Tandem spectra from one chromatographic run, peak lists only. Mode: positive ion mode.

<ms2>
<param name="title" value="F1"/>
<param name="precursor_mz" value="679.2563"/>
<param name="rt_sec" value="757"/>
<mz>143.1144 163.0784 176.9983 181.0700 220.0247 228.9854 248.7637 267.0607 337.1034 338.1096 339.1131 362.9149 363.7781 365.1370 366.0812 366.1370 367.1387 370.9756 382.9341 467.0078 485.0607 496.5422 501.8940 502.7392 510.8698 523.9899 555.5982 562.9268 567.4333 572.3676 580.4994 585.5280 613.8568 627.9425 630.7574 670.9094</mz>
<intensity>2 5 2 2 2 2 2 2 45 12 2 2 2 100 2 24 9 4 2 2 2 4 2 2 2 2 3 2 2 5 2 2 3 2 2 3</intensity>
</ms2>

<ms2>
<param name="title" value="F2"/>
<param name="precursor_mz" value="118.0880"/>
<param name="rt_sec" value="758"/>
<mz>78.9847 94.9453 118.0854</mz>
<intensity>10 6 100</intensity>
</ms2>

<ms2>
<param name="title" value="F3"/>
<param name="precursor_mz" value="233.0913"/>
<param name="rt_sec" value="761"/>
<mz>105.0400 136.9332 160.9863 163.0267 163.0749 168.9189 168.9425 169.0448 178.9984 189.0286 191.0252 192.9328 192.9849 193.9265 198.0133 209.0681 212.9896 215.0270 218.0767 225.0886</mz>
<intensity>41 41 38 34 52 45 41 53 38 47 34 43 50 40 69 45 64 100 45 55</intensity>
</ms2>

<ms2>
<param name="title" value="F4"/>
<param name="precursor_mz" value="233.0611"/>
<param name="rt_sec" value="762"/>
<mz>105.0088 105.0349 148.9896 150.9301 173.9229 179.0026 194.9966 197.0168 204.9650 205.9917 208.9368 211.0650 215.0219 216.0246 219.0272 230.9686</mz>
<intensity>19 77 14 18 18 16 18 24 16 21 25 23 100 28 18 16</intensity>
</ms2>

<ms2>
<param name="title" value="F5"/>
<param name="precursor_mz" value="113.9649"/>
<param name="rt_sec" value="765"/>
<mz>87.0401 90.9479 101.9409 108.9571 113.9648</mz>
<intensity>5 100 4 36 51</intensity>
</ms2>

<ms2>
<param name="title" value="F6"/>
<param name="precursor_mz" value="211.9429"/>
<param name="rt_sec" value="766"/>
<mz>84.9597 85.1046 101.0607 105.0352 106.0412 107.0449 116.9660 131.9314 137.0929 144.0013 149.0611 149.1246 150.0607 162.0094 163.0829 167.1077 170.9087 178.9793 193.9324 197.0125</mz>
<intensity>6 4 3 30 3 5 3 3 2 4 100 2 18 3 3 3 3 5 5 3</intensity>
</ms2>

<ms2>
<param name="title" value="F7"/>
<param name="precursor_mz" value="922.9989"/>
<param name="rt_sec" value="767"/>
<mz>175.9897 229.9206 230.9276 236.9597 243.9444 245.9377 247.9300 248.9162 249.9316 250.9128 268.9235 319.9361 320.9177 321.9347 322.9342 330.9562 341.9253 360.9295 361.9503 365.1369 431.9457 433.9533 451.9528 453.9375 543.9608 545.9486 563.9576 565.9657 566.9382 655.9761 657.9712 677.9753 678.9647 769.9902 789.9883 790.9986</mz>
<intensity>8 16 5 7 6 8 26 6 5 7 8 16 5 20 7 7 9 9 6 5 7 22 5 19 10 9 10 27 12 7 8 95 6 7 100 9</intensity>
</ms2>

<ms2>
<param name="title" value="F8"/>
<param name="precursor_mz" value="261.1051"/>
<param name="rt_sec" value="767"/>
<mz>81.0615 105.0374 137.0921 162.9710 171.1185 185.1046 190.9620 190.9951 214.9071 219.9310 261.1083</mz>
<intensity>7 6 4 4 5 6 5 6 4 4 100</intensity>
</ms2>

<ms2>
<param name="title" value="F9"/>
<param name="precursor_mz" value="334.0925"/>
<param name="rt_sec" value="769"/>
<mz>89.0576 105.0334 106.0414 118.9207 119.8599 133.0739 149.0220 149.0593 150.0611 151.0677 160.9949 167.0425 216.9783 236.8683 252.9180 253.0152 256.1146 268.8927 282.0770 285.0637 295.0459 314.7921 315.1221</mz>
<intensity>2 5 2 2 1 1 4 100 10 2 2 2 1 2 1 1 1 2 1 1 1 1 1</intensity>
</ms2>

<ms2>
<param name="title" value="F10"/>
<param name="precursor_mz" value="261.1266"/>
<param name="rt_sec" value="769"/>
<mz>86.0967 86.9452 149.9835 160.9380 165.1230 178.9922 186.9658 193.9264 200.9483 219.9439 225.0486 228.9147 240.0580 252.8979 256.8887 258.8449</mz>
<intensity>79 79 97 56 65 59 47 76 88 50 74 62 100 50 62 65</intensity>
</ms2>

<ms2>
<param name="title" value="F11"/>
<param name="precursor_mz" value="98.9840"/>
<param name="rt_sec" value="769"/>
<mz>87.0018 87.0900 90.9480 96.0117 98.9828</mz>
<intensity>17 6 9 23 100</intensity>
</ms2>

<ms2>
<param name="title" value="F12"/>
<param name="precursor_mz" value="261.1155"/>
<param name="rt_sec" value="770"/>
<mz>105.0308 111.0630 136.9260 194.9539 195.0445 215.0156 217.0160 226.8969 227.1714</mz>
<intensity>96 100 70 93 96 89 70 63 67</intensity>
</ms2>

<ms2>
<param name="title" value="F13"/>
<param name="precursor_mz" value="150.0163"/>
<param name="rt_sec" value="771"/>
<mz>80.9914 105.0000 105.0333 106.0380 109.9466 114.0392 126.9719 132.0006 140.0587 146.0269 150.0140</mz>
<intensity>7 6 100 6 10 6 6 6 8 5 23</intensity>
</ms2>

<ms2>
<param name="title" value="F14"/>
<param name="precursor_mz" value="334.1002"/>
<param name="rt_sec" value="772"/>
<mz>77.0392 105.0305 149.0605 150.0631 155.1454 175.0204 208.9565 209.0234 215.0233 216.0254 220.8713 227.2024 246.8986 248.8946 249.8943 259.9156 266.8643 267.0458 268.0566 268.9435 285.0535 293.8845 295.9123</mz>
<intensity>2 9 100 15 3 2 2 2 1 2 2 2 2 2 2 3 2 2 2 1 2 2 2</intensity>
</ms2>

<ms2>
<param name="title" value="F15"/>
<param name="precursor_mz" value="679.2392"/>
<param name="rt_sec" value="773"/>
<mz>149.0576 287.8258 317.2727 337.0590 337.1036 338.1116 340.8188 352.9670 358.8198 359.1828 365.1358 366.1390 367.0974 367.1450 378.1525 398.8536 419.9274 422.8149 451.9342 470.8228 506.9251 515.8555 519.9960 535.8725 556.6020 582.3808 584.0948 585.5317 587.3605 608.3851 610.7060 633.9034 636.7415 658.6448</mz>
<intensity>3 3 3 2 68 16 3 3 3 4 100 15 3 10 2 2 2 3 2 3 3 3 2 3 2 3 2 3 4 3 2 2 4 2</intensity>
</ms2>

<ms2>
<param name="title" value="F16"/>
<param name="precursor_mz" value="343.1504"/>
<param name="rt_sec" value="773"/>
<mz>105.0327 149.0589 163.0749 164.0773 165.0815 168.9991 173.0148 183.0970 189.8709 227.1008 229.0659 238.9509 255.0043 260.9942 266.9437 277.8707 283.1157 300.9197 305.1881 309.1135 314.8769</mz>
<intensity>23 5 100 24 5 4 2 2 2 2 3 3 3 3 2 2 2 2 3 3 3</intensity>
</ms2>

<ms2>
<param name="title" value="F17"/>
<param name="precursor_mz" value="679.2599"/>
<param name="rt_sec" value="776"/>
<mz>149.0443 150.9707 243.1009 296.1007 337.0612 337.1048 338.1083 339.0967 358.8329 365.1364 366.1400 368.1732 393.8553 414.1201 422.4744 427.4260 451.0484 474.6845 536.2873 566.1937 567.0424 584.5963 590.8862 608.9017 611.7695 620.7032 628.3666 638.3504 655.0206</mz>
<intensity>3 2 2 2 2 48 11 2 3 100 21 2 3 3 3 3 3 2 3 3 2 2 2 2 3 2 2 2 2</intensity>
</ms2>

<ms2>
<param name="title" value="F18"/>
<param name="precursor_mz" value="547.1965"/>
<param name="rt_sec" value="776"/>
<mz>74.9222 149.0583 177.9865 233.0790 233.1515 245.0354 247.9143 284.9594 290.8619 311.0546 336.3495 337.1057 338.1081 339.0929 341.9387 343.8778 358.9422 376.8337 377.2251 386.9489 387.0453 399.0914 414.8928 417.9139 451.0414 453.0575 470.3134 471.0155 490.9092 494.0329 501.9790 503.4137 504.9569 506.2653 517.4262 526.9697</mz>
<intensity>3 3 3 30 3 3 3 4 4 4 4 100 30 3 5 3 3 4 4 3 3 5 3 4 5 3 4 3 3 6 3 3 3 3 3 3</intensity>
</ms2>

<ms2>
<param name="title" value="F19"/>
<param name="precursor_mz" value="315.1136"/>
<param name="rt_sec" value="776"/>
<mz>77.0390 105.0350 106.0405 148.9756 149.0594 150.0632</mz>
<intensity>1 13 1 1 100 10</intensity>
</ms2>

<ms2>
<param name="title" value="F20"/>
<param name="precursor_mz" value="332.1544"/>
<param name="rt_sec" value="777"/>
<mz>105.0321 133.0938 149.0598 149.1463 150.0624 163.0712 165.0546 180.9099 188.9227 190.9971 215.0281 224.9987 252.9510 283.9016 294.8494 313.0518 315.1214 316.1154 324.8469 330.1937</mz>
<intensity>11 2 100 1 14 1 2 1 1 2 2 1 1 2 2 2 1 1 1 1</intensity>
</ms2>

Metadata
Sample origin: Homo sapiens
MS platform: maXis
Material: feces
Title: Danone fermentation study
